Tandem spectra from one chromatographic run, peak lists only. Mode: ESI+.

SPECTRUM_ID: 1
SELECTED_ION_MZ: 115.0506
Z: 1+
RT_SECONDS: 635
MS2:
82.0532, 100;
87.0558, 3;
97.0402, 5;
97.0653, 59;
97.0765, 13;
98.0481, 4;
98.0606, 5;
98.0793, 8;
98.0970, 4;
115.0505, 51

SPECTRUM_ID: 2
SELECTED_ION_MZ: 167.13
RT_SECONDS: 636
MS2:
109.0764, 5;
125.0824, 100;
126.1028, 3;
149.0235, 3;
150.1026, 11;
167.1293, 12

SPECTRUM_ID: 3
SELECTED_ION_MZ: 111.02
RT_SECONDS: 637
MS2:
78.9993, 5;
84.0813, 4;
88.0049, 100;
93.0704, 4;
94.0657, 11;
96.0563, 5;
96.0688, 5;
97.0100, 26

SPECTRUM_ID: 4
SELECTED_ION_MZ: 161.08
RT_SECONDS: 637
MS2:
79.0297, 22;
93.0452, 33;
95.0612, 3;
96.0449, 10;
105.0706, 3;
114.9566, 3;
117.0704, 3;
119.0606, 9;
120.0560, 93;
121.0638, 25;
133.0650, 9;
134.0714, 18;
161.0826, 100

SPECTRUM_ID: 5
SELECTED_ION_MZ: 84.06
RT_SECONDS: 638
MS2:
83.0067, 1;
83.0610, 1;
84.0450, 92;
84.0562, 100;
84.0641, 41;
84.0813, 13

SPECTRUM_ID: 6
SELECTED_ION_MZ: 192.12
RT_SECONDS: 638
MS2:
108.0565, 9;
109.0765, 46;
110.0720, 93;
111.0794, 49;
112.0873, 46;
124.0871, 12;
125.0821, 17;
133.0760, 13;
134.0718, 31;
136.0865, 12;
138.1024, 9;
141.0233, 9;
149.0823, 47;
150.1027, 35;
151.0979, 100;
152.1051, 14;
175.0981, 80

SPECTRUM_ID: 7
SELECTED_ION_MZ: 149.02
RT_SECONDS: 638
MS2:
81.0454, 4;
83.0611, 1;
85.0402, 1;
93.0341, 1;
93.0705, 1;
95.0608, 1;
107.0608, 5;
108.0561, 6;
108.0686, 5;
121.0287, 12;
121.0395, 2;
121.1017, 1;
122.0715, 23;
131.0496, 2;
132.0558, 2;
140.0820, 5;
149.0235, 100

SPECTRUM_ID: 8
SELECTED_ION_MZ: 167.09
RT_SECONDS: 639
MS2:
109.0764, 6;
125.0824, 100;
126.1030, 3;
149.0233, 3;
150.1026, 13;
167.0926, 19

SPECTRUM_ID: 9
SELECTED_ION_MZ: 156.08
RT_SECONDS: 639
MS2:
97.0767, 5;
98.0480, 28;
110.0717, 100;
114.0666, 6;
139.0742, 28

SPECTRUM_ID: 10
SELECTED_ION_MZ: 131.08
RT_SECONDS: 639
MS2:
85.0766, 55;
88.0048, 100;
89.9406, 4;
97.0099, 38;
97.0766, 4;
98.0478, 14;
98.0842, 4;
106.0149, 3;
107.9511, 5;
109.0857, 3;
115.9645, 22

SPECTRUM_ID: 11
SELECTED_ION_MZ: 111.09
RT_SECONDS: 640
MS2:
78.9996, 2;
84.0814, 1;
88.0048, 28;
93.0703, 1;
94.0657, 3;
96.0688, 2;
97.0100, 14;
111.0921, 100

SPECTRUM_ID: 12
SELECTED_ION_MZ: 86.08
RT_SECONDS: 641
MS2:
85.0766, 25;
86.0374, 8;
86.0436, 35;
86.0607, 35;
86.0799, 60;
86.0845, 100

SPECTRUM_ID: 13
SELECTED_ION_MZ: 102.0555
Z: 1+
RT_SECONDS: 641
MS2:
85.0849, 86;
91.0010, 100

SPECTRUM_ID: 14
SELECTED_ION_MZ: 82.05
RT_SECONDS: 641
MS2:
81.0454, 28;
82.0487, 59;
82.0532, 100;
82.0658, 80

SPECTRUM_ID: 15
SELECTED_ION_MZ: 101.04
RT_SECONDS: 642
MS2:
76.0399, 4;
83.0244, 4;
83.0498, 100;
84.0451, 5;
84.0688, 56;
84.0814, 92;
86.0437, 10;
86.0845, 12;
89.0026, 34;
90.0014, 14;
98.0078, 14;
99.0068, 5

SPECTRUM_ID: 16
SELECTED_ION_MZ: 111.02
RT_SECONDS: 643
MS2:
78.9995, 4;
88.0048, 100;
94.0657, 7;
96.0559, 3;
96.0687, 3;
97.0100, 32

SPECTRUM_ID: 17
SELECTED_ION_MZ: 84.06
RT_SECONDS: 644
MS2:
84.0450, 91;
84.0562, 100;
84.0641, 40;
84.0815, 15

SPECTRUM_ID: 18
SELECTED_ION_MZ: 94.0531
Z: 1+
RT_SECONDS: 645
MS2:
77.9105, 16;
82.0975, 18;
94.0532, 100

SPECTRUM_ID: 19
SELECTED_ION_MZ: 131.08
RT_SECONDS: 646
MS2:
78.9994, 3;
85.0766, 46;
88.0049, 100;
89.9405, 9;
97.0100, 29;
98.0478, 15;
115.9642, 19

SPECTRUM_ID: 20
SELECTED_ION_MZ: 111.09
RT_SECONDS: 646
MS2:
78.9996, 1;
83.0609, 1;
88.0048, 33;
93.0705, 1;
94.0657, 4;
96.0562, 1;
96.0687, 2;
97.0101, 14;
111.0921, 100

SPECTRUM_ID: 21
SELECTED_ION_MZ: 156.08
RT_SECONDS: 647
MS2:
97.0767, 4;
98.0480, 29;
98.0970, 5;
110.0717, 100;
114.0666, 8;
139.0740, 30;
156.0773, 7

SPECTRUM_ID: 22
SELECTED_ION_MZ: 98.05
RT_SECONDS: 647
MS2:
77.9994, 4;
81.0454, 72;
81.0535, 14;
81.0706, 3;
82.0532, 4;
83.0567, 4;
83.0610, 4;
87.0046, 25;
98.0480, 100

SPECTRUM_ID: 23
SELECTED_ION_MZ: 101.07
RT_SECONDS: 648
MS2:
83.0497, 30;
84.0687, 13;
84.0814, 17;
84.0894, 3;
86.0438, 1;
86.0844, 2;
89.0027, 6;
99.0063, 1;
101.0714, 100

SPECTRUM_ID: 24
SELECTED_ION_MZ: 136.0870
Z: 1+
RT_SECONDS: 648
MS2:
83.0609, 2;
95.0609, 47;
96.0688, 21;
107.0606, 2;
108.0893, 2;
109.0764, 29;
119.0608, 7;
136.0871, 100

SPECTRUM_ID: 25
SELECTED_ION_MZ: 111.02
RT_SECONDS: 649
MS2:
78.9996, 6;
88.0048, 100;
94.0656, 6;
96.0559, 3;
96.0685, 3;
97.0100, 31

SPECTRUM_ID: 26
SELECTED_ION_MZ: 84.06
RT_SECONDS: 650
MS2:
83.0609, 2;
84.0450, 86;
84.0563, 100;
84.0644, 46;
84.0813, 15

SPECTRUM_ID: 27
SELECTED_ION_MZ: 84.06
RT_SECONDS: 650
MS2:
77.9438, 1;
84.0562, 100

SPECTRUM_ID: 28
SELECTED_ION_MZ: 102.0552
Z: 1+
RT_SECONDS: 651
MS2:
79.0109, 40;
84.0529, 100

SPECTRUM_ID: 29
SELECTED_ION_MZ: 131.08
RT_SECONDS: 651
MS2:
78.9995, 4;
85.0767, 48;
88.0048, 100;
89.9406, 5;
97.0099, 33;
98.0480, 12;
106.0154, 4;
115.9645, 18

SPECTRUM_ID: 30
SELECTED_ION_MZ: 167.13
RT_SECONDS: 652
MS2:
109.0765, 4;
125.0824, 100;
149.0232, 4;
150.1026, 9;
167.1293, 11

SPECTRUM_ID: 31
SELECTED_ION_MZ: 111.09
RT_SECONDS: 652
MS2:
78.9995, 2;
83.0610, 1;
84.0814, 1;
88.0048, 36;
93.0704, 1;
94.0657, 3;
96.0687, 2;
97.0100, 12;
111.0920, 100

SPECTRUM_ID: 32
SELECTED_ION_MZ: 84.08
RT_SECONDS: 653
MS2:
84.0451, 75;
84.0564, 100;
84.0644, 45;
84.0813, 13

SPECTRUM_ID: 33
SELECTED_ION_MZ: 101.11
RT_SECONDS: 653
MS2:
83.0497, 100;
84.0688, 57;
84.0813, 79;
86.0374, 6;
86.0436, 7;
86.0843, 8;
89.0026, 10;
90.0015, 7;
98.0074, 8;
99.0063, 6;
101.1079, 76

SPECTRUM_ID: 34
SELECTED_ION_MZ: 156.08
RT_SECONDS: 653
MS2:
98.0479, 24;
110.0717, 100;
111.0926, 4;
114.0667, 10;
139.0742, 27

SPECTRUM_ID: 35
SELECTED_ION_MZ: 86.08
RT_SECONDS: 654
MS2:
85.0767, 23;
86.0374, 9;
86.0436, 40;
86.0606, 37;
86.0799, 62;
86.0845, 100

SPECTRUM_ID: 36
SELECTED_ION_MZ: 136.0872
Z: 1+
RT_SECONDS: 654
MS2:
81.9584, 1;
83.0611, 3;
93.0453, 2;
95.0610, 46;
95.9521, 1;
96.0686, 21;
107.0606, 3;
108.0895, 2;
109.0765, 31;
119.0607, 8;
136.0871, 100

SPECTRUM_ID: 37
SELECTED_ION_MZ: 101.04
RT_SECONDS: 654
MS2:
83.0498, 100;
84.0688, 57;
84.0813, 74;
85.0529, 7;
86.0842, 11;
89.0028, 48;
98.0078, 17

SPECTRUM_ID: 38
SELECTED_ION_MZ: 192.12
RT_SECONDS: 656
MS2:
84.0565, 8;
109.0763, 31;
110.0716, 71;
111.0796, 37;
112.0872, 29;
124.0871, 13;
134.0715, 26;
149.0821, 31;
150.1026, 30;
151.0979, 100;
152.1056, 29;
175.0984, 54

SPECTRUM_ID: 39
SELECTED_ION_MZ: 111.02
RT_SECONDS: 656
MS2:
78.9995, 4;
83.0607, 4;
88.0048, 100;
94.0656, 12;
96.0560, 3;
96.0689, 3;
97.0100, 31

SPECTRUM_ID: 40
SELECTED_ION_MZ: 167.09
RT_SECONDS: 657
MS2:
109.0765, 7;
125.0824, 100;
126.1030, 3;
149.0233, 3;
150.1028, 11;
167.0928, 19

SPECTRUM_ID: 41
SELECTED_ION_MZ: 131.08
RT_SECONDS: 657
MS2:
85.0767, 52;
88.0049, 100;
89.9407, 12;
97.0101, 26;
98.0481, 14;
98.0847, 4;
107.9508, 5;
115.9645, 21;
116.9724, 6;
121.9665, 3

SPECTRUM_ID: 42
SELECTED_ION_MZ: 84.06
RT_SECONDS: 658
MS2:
83.0607, 1;
84.0451, 89;
84.0564, 100;
84.0644, 46;
84.0814, 17

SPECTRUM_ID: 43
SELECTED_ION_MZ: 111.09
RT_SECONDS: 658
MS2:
78.9996, 1;
88.0048, 37;
93.0701, 1;
94.0657, 3;
96.0563, 1;
96.0688, 2;
97.0100, 12;
111.0921, 100

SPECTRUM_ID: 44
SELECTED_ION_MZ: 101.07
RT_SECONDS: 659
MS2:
83.0499, 25;
84.0688, 16;
84.0812, 21;
86.0846, 3;
89.0024, 9;
90.0016, 3;
98.0079, 3;
101.0714, 100

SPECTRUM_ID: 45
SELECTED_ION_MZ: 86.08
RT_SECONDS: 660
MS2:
85.0766, 22;
86.0374, 8;
86.0436, 40;
86.0607, 30;
86.0799, 60;
86.0845, 100

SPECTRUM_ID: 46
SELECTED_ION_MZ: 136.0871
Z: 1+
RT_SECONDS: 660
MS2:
82.0533, 1;
83.0610, 3;
93.0452, 2;
95.0609, 44;
96.0687, 24;
107.0610, 3;
108.0894, 1;
109.0765, 33;
119.0606, 6;
136.0870, 100

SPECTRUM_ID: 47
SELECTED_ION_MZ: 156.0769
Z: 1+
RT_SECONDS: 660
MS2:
98.0480, 25;
110.0717, 100;
114.0665, 7;
139.0743, 23

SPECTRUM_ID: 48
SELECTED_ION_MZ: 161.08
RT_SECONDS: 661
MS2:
79.0297, 19;
93.0453, 34;
95.0610, 6;
96.0449, 6;
107.0607, 3;
117.0704, 3;
119.0607, 9;
120.0559, 84;
121.0637, 24;
133.0654, 3;
134.0713, 21;
161.0825, 100

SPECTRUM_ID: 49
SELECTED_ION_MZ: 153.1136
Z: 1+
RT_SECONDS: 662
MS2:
83.0498, 3;
85.0768, 7;
93.0706, 3;
95.0497, 3;
95.0608, 14;
97.0652, 5;
107.0859, 4;
109.1017, 3;
110.0718, 10;
111.0801, 6;
111.0920, 16;
112.0873, 100;
121.0287, 3;
135.1174, 4;
136.0871, 23;
153.1135, 44

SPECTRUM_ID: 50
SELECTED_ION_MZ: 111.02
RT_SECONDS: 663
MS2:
78.9995, 5;
83.0610, 4;
88.0048, 100;
94.0657, 9;
96.0561, 4;
96.0689, 3;
97.0101, 35

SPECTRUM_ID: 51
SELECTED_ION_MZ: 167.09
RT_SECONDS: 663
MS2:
109.0767, 4;
125.0824, 100;
149.0233, 3;
150.1027, 11;
167.0926, 20

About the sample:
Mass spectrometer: Q Exactive
Material: mixture of 137 standard compounds
Method: Q Exactive
Dose: 10 nM
Run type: standard
Study: 137 Standarts QE No Background
MassIVE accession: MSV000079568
